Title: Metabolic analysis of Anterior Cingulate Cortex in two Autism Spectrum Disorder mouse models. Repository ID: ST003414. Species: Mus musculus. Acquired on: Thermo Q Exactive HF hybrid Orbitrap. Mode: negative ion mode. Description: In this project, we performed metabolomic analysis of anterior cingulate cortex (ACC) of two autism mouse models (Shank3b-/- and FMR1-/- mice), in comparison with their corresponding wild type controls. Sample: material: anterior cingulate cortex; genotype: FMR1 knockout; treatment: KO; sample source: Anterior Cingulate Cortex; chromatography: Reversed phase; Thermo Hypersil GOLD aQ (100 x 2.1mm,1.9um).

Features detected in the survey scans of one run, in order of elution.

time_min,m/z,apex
16.77,869.695,1.4e5
16.77,857.576,9.8e4
16.80,262.032,1.4e5
16.83,261.960,9.8e4
16.84,262.032,1.3e5
16.87,251.986,1.2e5
16.88,262.958,9.7e4
16.89,263.029,2.0e5
16.90,261.958,1.2e5
16.90,217.051,1.0e5
16.91,263.048,1.0e5
16.92,217.972,1.9e5
16.93,263.029,3.1e5
16.93,263.045,1.1e5
16.94,218.091,2.1e5
16.94,219.088,1.8e5
16.95,262.055,1.0e5
16.96,219.023,2.5e5
16.96,262.112,1.5e5
